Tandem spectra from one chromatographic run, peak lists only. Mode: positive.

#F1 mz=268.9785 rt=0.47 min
mz: [268.9779, 267.0008, 104.9636, 50.0229, 193.0586]
intensity: [1000, 34, 18, 17, 17]

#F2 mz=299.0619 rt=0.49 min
mz: [299.0614, 283.0309, 285.0273, 281.0515, 91.0575, 97.1040, 214.0041, 195.7749, 244.9002]
intensity: [1000, 167, 81, 69, 62, 53, 50, 49, 45]

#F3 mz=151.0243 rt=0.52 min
mz: [151.0242, 81.0703, 105.0701, 95.0863, 109.1014, 109.0649, 123.0808, 95.0492, 67.0548, 123.0444, 117.9666, 128.0188, 116.9667, 79.0546, 107.0861, 69.0700]
intensity: [1000, 513, 496, 408, 390, 377, 347, 332, 323, 283, 219, 216, 214, 208, 178, 177]

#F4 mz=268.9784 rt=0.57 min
mz: [268.9781, 266.9977, 254.9635, 139.0914]
intensity: [1000, 29, 21, 16]

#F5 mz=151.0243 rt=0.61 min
mz: [151.0242, 95.0860, 109.1014, 105.0701, 109.0650, 117.9666, 67.0549, 81.0705, 95.0495, 123.0803, 56.0842, 93.0369, 70.9123, 95.0426]
intensity: [1000, 595, 428, 420, 356, 321, 292, 280, 259, 247, 217, 183, 179, 179]

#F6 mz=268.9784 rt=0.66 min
mz: [268.9780, 266.9990, 104.5428, 59.3033, 132.0732, 58.8438, 167.6653, 126.4243, 66.5510, 150.5774]
intensity: [1000, 29, 19, 17, 17, 17, 17, 16, 16, 15]

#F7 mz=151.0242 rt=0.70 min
mz: [151.0239, 95.0858, 105.0701, 123.0803, 107.0861, 81.0701, 117.9661, 109.0646, 67.0548, 128.0199, 123.1171, 95.0496, 131.9530]
intensity: [1000, 493, 366, 312, 249, 218, 217, 200, 194, 191, 186, 182, 158]

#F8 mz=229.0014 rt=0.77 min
mz: [229.0013, 221.2738, 200.9182, 176.2170, 190.9847, 118.0900, 115.8362]
intensity: [1000, 142, 73, 68, 67, 57, 56]

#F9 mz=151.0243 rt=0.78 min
mz: [128.0195, 100.0248, 146.0298, 118.0352, 105.0036, 86.9932, 82.0143, 68.9828, 151.0242, 110.0087, 123.0144, 95.0860, 81.0703, 123.0808, 95.0495, 105.0701, 109.1017, 107.0859, 67.0550, 91.0579]
intensity: [1000, 536, 399, 310, 300, 245, 198, 195, 110, 97, 90, 58, 40, 32, 29, 28, 25, 24, 24, 22]

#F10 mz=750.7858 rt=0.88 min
mz: [122.9247, 258.8996, 242.9252, 190.9117, 106.9508, 174.9382, 220.8793, 274.8726, 615.2117, 220.9013, 309.8217, 94.9703, 471.0229, 509.6719, 105.8828, 103.9265]
intensity: [1000, 331, 255, 180, 165, 148, 88, 84, 78, 47, 45, 39, 39, 39, 37, 35]

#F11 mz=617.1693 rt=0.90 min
mz: [277.0893, 279.0943, 278.0935, 361.1135, 455.1108, 303.3085, 426.1250]
intensity: [1000, 651, 426, 151, 99, 94, 81]

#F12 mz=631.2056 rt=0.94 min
mz: [631.2034, 337.1102, 469.1527, 499.1630, 175.0577, 317.0839, 173.0426, 219.1383]
intensity: [1000, 403, 323, 207, 47, 17, 15, 12]

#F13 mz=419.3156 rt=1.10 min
mz: [71.0861, 149.0232, 85.1018, 57.0704]
intensity: [1000, 807, 417, 395]

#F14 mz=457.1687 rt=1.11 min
mz: [184.0903, 310.1154, 326.1102, 185.0980, 199.1138, 398.0965, 58.0659, 339.0213, 186.1065]
intensity: [1000, 252, 186, 171, 40, 34, 32, 32, 22]

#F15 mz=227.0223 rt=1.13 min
mz: [97.0288, 188.9243, 86.0968, 141.8226, 210.9901, 93.0203, 168.1134, 114.9612, 84.0449]
intensity: [1000, 525, 472, 402, 402, 359, 358, 351, 345]

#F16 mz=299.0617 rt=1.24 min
mz: [299.0615, 285.0279, 283.0286, 196.9933, 110.0713, 242.9063, 214.9632, 281.0468, 84.0447, 72.0808]
intensity: [1000, 161, 135, 80, 77, 68, 65, 62, 59, 56]

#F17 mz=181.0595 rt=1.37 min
mz: [181.0594, 152.0567, 153.0645, 121.1019, 141.0401, 51.0346, 175.9876, 95.0170]
intensity: [1000, 863, 222, 27, 25, 22, 22, 20]

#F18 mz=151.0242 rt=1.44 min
mz: [151.0246, 95.0860, 81.0702, 123.0806, 117.9662, 105.0557, 123.1166, 116.9667, 56.0502, 109.1019, 51.0512]
intensity: [1000, 398, 352, 297, 278, 257, 211, 210, 204, 192, 157]

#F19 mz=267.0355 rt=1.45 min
mz: [73.0475, 91.0580, 222.8594, 267.0336, 159.9319, 59.9023, 60.0183, 115.0438, 104.8910, 59.9616]
intensity: [1000, 952, 594, 576, 339, 337, 336, 334, 323, 317]

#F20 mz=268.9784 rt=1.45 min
mz: [268.9780, 266.9975, 191.2171, 110.0498, 210.0785]
intensity: [1000, 32, 27, 25, 25]

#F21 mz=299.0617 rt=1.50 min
mz: [299.0609, 283.0313, 218.0078, 285.0281, 91.0581, 214.9634, 217.9827, 73.0472, 268.9953, 110.0563]
intensity: [1000, 225, 215, 184, 95, 80, 79, 66, 66, 48]

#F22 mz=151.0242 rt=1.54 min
mz: [151.0240, 95.0856, 109.0650, 81.0704, 123.1170, 117.9664, 110.1128, 85.0143]
intensity: [1000, 422, 373, 277, 231, 218, 192, 162]

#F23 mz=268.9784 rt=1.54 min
mz: [268.9777, 266.9981, 93.9324, 96.1348, 117.0700]
intensity: [1000, 39, 25, 23, 23]

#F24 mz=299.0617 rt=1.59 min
mz: [299.0611, 217.9966, 283.0297, 285.0274, 281.0507, 80.1105, 62.9546, 254.0368, 70.9718]
intensity: [1000, 263, 154, 146, 134, 62, 59, 56, 48]

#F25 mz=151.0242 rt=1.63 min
mz: [151.0244, 95.0856, 128.0185, 117.9665, 123.0804, 109.0649, 81.0702, 109.1016, 142.9071]
intensity: [1000, 764, 362, 350, 336, 331, 282, 281, 261]

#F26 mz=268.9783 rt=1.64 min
mz: [268.9778, 197.2419, 190.0793, 234.0551, 116.0705, 92.1246]
intensity: [1000, 23, 23, 23, 22, 20]

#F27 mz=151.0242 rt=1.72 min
mz: [151.0244, 95.0860, 128.0190, 105.0700, 132.9550, 116.9664, 109.0650, 107.0858, 117.9655, 81.0703, 101.1073, 104.8801, 75.0374]
intensity: [1000, 465, 403, 339, 306, 288, 287, 263, 232, 224, 204, 194, 183]

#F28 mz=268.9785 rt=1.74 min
mz: [268.9779, 222.8441, 266.9979, 113.0168]
intensity: [1000, 45, 35, 27]

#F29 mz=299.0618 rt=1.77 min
mz: [299.0613, 283.0311, 285.0294, 281.0522, 268.9995]
intensity: [1000, 206, 108, 106, 55]

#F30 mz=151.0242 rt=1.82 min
mz: [151.0245, 95.0861, 109.0649, 67.0549, 107.0857, 117.9659, 140.9829]
intensity: [1000, 471, 420, 333, 313, 239, 233]

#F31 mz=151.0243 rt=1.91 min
mz: [151.0245, 95.0859, 109.0650, 117.9663, 123.0805, 123.1169, 116.9672, 75.0268]
intensity: [1000, 392, 345, 305, 219, 218, 183, 182]

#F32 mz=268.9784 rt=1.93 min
mz: [268.9778, 222.8324, 125.7246, 110.1721, 58.0340, 149.4691, 96.5883, 65.6380]
intensity: [1000, 33, 28, 23, 22, 21, 21, 21]

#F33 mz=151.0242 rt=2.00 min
mz: [151.0241, 95.0860, 123.0804, 81.0703, 109.0655, 117.9664, 128.0194, 140.9822, 129.1017, 73.0472, 146.0920]
intensity: [1000, 369, 319, 303, 268, 251, 203, 200, 192, 173, 164]

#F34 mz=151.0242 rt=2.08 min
mz: [151.0245, 95.0861, 109.0653, 128.0192, 105.0698, 109.1017, 117.9669, 123.0812, 123.0545, 132.8376]
intensity: [1000, 389, 272, 268, 261, 249, 216, 215, 178, 173]

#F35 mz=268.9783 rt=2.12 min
mz: [268.9780, 222.1232, 267.0002, 50.9917]
intensity: [1000, 47, 25, 22]

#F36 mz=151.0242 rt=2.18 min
mz: [151.0244, 95.0861, 81.0706, 67.0549, 109.0654, 105.0699, 117.9672, 140.9824, 93.0545]
intensity: [1000, 322, 301, 283, 272, 238, 219, 212, 198]

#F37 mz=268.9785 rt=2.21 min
mz: [268.9780, 224.2610, 198.2482, 124.0877, 86.9535, 121.9412, 254.9645, 57.9686]
intensity: [1000, 50, 26, 25, 23, 23, 23, 21]

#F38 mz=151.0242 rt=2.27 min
mz: [151.0236, 95.0858, 95.0502, 109.0647, 93.0555, 67.0550, 109.1014, 128.0199, 91.0579, 81.9458, 86.0658, 75.0270, 149.1555]
intensity: [1000, 338, 267, 244, 225, 223, 210, 203, 176, 164, 162, 153, 152]

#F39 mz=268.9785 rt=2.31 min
mz: [268.9782, 224.4625, 72.0650, 71.8448, 222.3256]
intensity: [1000, 31, 24, 22, 22]

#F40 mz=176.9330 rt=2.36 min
mz: [59.0498, 176.9331, 149.0242, 131.0859, 159.1160, 171.9960, 121.1011, 130.9821, 76.9952, 128.9507, 153.9973, 55.9351]
intensity: [1000, 871, 578, 469, 438, 398, 334, 298, 267, 239, 239, 234]

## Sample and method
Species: Nostoc sp. PCC 7120
Instrument: Q Exactive HF
Preparation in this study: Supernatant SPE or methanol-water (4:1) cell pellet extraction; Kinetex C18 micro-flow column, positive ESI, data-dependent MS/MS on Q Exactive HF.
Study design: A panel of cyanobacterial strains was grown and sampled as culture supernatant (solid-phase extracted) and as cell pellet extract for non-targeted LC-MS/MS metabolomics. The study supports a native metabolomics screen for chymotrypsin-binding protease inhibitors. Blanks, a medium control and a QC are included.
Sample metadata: material: cell pellet; method: C18 reverse phase, positive ESI, Q Exactive HF; extract: methanol-water (4:1)
Title: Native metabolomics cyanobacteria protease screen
